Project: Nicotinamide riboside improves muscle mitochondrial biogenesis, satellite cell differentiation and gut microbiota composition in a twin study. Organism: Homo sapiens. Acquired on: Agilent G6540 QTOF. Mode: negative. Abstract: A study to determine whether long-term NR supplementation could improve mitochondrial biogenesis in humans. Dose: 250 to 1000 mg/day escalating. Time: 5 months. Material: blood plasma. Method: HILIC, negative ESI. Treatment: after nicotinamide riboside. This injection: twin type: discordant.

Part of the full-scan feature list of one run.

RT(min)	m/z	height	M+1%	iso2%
1.38	735.008	1.0e3	-	-
1.38	487.002	8.7e2	-	-
1.38	567.005	8.3e2	-	-
1.38	312.989	8.3e2	-	-
1.38	769.003	7.7e2	-	-
1.39	420.999	1.1e3	-	-
1.39	549.001	1.1e3	-	-
1.39	565.001	1.0e3	-	-
1.39	489.000	1.0e3	-	-
1.39	556.999	8.3e2	-	-
1.39	923.004	7.8e2	-	-
1.40	400.997	1.0e3	-	-
1.40	526.316	9.8e2	-	-
1.40	398.995	9.7e2	-	-
1.40	887.004	8.3e2	-	-
1.40	732.994	8.2e2	-	-
1.40	702.996	7.8e2	-	-
1.41	501.001	1.2e3	-	-
1.41	342.990	1.0e3	-	-
1.41	180.990	1.0e3	-	-
1.41	602.994	9.6e2	-	-
1.41	512.998	9.2e2	-	-
1.41	787.007	8.9e2	-	-
1.41	252.988	8.2e2	-	-
1.41	833.001	7.7e2	-	-
1.42	424.998	9.6e2	-	-
1.43	274.994	1.1e3	-	-
1.43	533.000	1.0e3	-	-
1.43	508.996	9.6e2	-	-
1.43	755.003	9.4e2	-	-
1.43	428.992	9.3e2	-	-
1.43	716.999	8.8e2	-	-
1.43	476.997	8.5e2	-	-
1.43	721.003	8.4e2	-	-
1.43	666.991	8.3e2	-	-
1.43	901.006	7.9e2	-	-
1.44	466.997	1.1e3	-	-
1.44	494.996	1.0e3	-	-
1.44	470.993	1.0e3	-	-
1.44	521.000	9.7e2	-	-
1.44	446.993	9.4e2	-	-
1.44	526.993	9.3e2	-	-
1.44	456.992	8.7e2	-	-
1.44	725.002	8.4e2	-	-
1.44	730.998	8.3e2	-	-
1.44	601.001	7.9e2	-	-
1.44	378.999	7.8e2	-	-
1.44	650.991	7.7e2	-	-
1.45	518.993	1.1e3	-	-
1.45	575.004	1.1e3	-	-
1.45	488.993	1.0e3	-	-
1.45	537.001	9.7e2	-	-
1.45	715.006	9.5e2	-	-
1.45	662.999	9.1e2	-	-
1.45	292.987	8.9e2	-	-
1.45	727.001	8.6e2	-	-
1.45	612.998	8.1e2	-	-
1.45	290.998	7.9e2	-	-
1.46	450.993	1.2e3	-	-
1.46	404.997	1.0e3	-	-
1.46	478.996	1.0e3	-	-
1.46	386.993	1.0e3	-	-
1.46	524.999	1.0e3	-	-
1.46	677.005	9.8e2	-	-
1.46	701.008	9.7e2	-	-
1.46	336.989	9.5e2	-	-
1.46	443.000	9.3e2	-	-
1.46	739.002	9.1e2	-	-
1.46	354.991	8.6e2	-	-
1.46	734.997	8.0e2	-	-
1.46	669.005	7.7e2	-	-
1.47	464.997	1.1e3	-	-
1.47	302.992	9.7e2	-	-
1.47	616.999	9.7e2	-	-
1.47	550.989	8.8e2	-	-
1.47	811.009	8.5e2	-	-
1.47	367.003	8.4e2	-	-
1.47	846.997	7.8e2	-	-
1.48	554.999	1.1e3	-	-
1.48	89.024	1.1e3	-	-
1.48	482.994	1.1e3	-	-
1.48	558.996	9.8e2	-	-
1.48	647.001	9.4e2	-	-
1.48	591.000	8.8e2	-	-
1.48	781.005	8.8e2	-	-
1.48	606.997	8.5e2	-	-
1.48	851.005	8.4e2	-	-
1.48	827.004	8.3e2	-	-
1.48	316.986	8.2e2	-	-
1.48	286.988	7.7e2	-	-
1.49	632.999	1.1e3	-	-
1.49	444.994	9.7e2	-	-
1.49	641.000	9.5e2	-	-
1.49	668.999	9.4e2	-	-
1.49	745.015	8.8e2	-	-
1.49	710.999	8.4e2	-	-
1.49	805.013	8.3e2	-	-
1.49	839.007	8.0e2	-	-
1.50	400.989	1.2e3	-	-
1.50	222.765	1.1e3	-	-
1.50	332.997	1.1e3	-	-
1.50	442.993	9.9e2	-	-
1.50	506.990	9.6e2	-	-
1.50	421.001	8.9e2	-	-
1.50	708.998	8.2e2	-	-
1.50	534.992	7.8e2	-	-
1.51	568.998	1.0e3	-	-
1.51	510.998	1.0e3	-	-
1.51	679.000	1.0e3	-	-
1.51	370.997	9.9e2	-	-
1.51	497.003	9.3e2	-	-
1.51	649.003	8.9e2	-	-
1.51	599.007	8.3e2	-	-
1.51	375.605	8.3e2	-	-
1.51	564.998	8.2e2	-	-
1.51	764.997	8.1e2	-	-
1.51	843.011	7.7e2	-	-
1.51	578.998	7.7e2	-	-
1.51	609.005	7.7e2	-	-
1.52	338.994	1.1e3	-	-
1.52	447.000	1.1e3	-	-
1.52	406.997	1.1e3	-	-
1.52	546.997	1.0e3	-	-
1.52	853.005	9.7e2	-	-
1.52	577.000	9.7e2	-	-
1.52	592.999	8.7e2	-	-
1.52	667.001	8.1e2	-	-
1.52	280.987	7.7e2	-	-
1.53	689.001	9.0e2	-	-
1.53	412.991	9.0e2	-	-
1.53	394.992	9.0e2	-	-
1.53	719.008	8.8e2	-	-
1.53	330.992	7.9e2	-	-
1.54	468.994	1.2e3	-	-
1.54	256.989	9.9e2	-	-
1.54	500.994	9.6e2	-	-
1.54	612.999	8.4e2	-	-
1.55	463.000	9.5e2	-	-
1.55	506.999	9.4e2	-	-
1.55	624.999	9.3e2	-	-
1.55	813.003	9.1e2	-	-
1.55	777.005	8.5e2	-	-
1.55	771.006	7.7e2	-	-
1.56	435.000	1.1e3	-	-
1.56	342.985	1.0e3	-	-
1.56	488.996	9.7e2	-	-
1.56	755.004	8.2e2	-	-
1.56	462.994	8.1e2	-	-
1.57	550.996	9.3e2	-	-
1.57	360.991	8.1e2	-	-
1.58	226.995	1.0e3	-	-
1.58	519.002	9.6e2	-	-
1.58	663.007	9.3e2	-	-
1.58	559.001	8.2e2	-	-
1.58	705.000	7.7e2	-	-
1.59	438.992	8.2e2	-	-
1.59	683.000	8.0e2	-	-
1.59	384.986	7.8e2	-	-
1.60	292.990	8.8e2	-	-
1.60	402.999	8.4e2	-	-
1.61	486.996	1.0e3	-	-
1.61	396.995	9.7e2	-	-
1.61	522.993	9.3e2	-	-
1.61	651.005	9.0e2	-	-
1.61	572.995	8.8e2	-	-
1.61	465.001	8.8e2	-	-
1.61	765.009	8.5e2	-	-
1.61	865.009	7.7e2	-	-
1.61	747.001	7.7e2	-	-
1.62	422.996	1.0e3	-	-
1.62	452.993	9.7e2	-	-
1.62	731.006	9.2e2	-	-
1.62	328.997	8.7e2	-	-
1.63	829.003	8.5e2	-	-
1.63	729.009	7.8e2	-	-
1.64	340.997	1.1e3	-	-
1.64	400.995	9.5e2	-	-
1.64	362.992	9.3e2	-	-
1.64	639.000	9.1e2	-	-
1.64	382.993	9.0e2	-	-
1.64	514.995	8.9e2	-	-
1.64	380.994	8.9e2	-	-
1.64	732.993	8.5e2	-	-
1.65	499.001	8.5e2	-	-
1.65	714.997	8.2e2	-	-
1.65	619.006	7.9e2	-	-
1.66	420.996	9.8e2	-	-
1.66	302.989	9.3e2	-	-
1.66	388.992	8.5e2	-	-
1.66	334.988	8.2e2	-	-
1.66	593.004	8.2e2	-	-
1.66	492.997	8.0e2	-	-
1.67	512.993	9.7e2	-	-
1.67	250.992	9.7e2	-	-
1.67	306.993	9.5e2	-	-
1.67	634.996	8.6e2	-	-
1.67	480.997	8.0e2	-	-
1.67	599.007	7.7e2	-	-
1.68	436.995	1.1e3	-	-
1.68	695.003	9.4e2	-	-
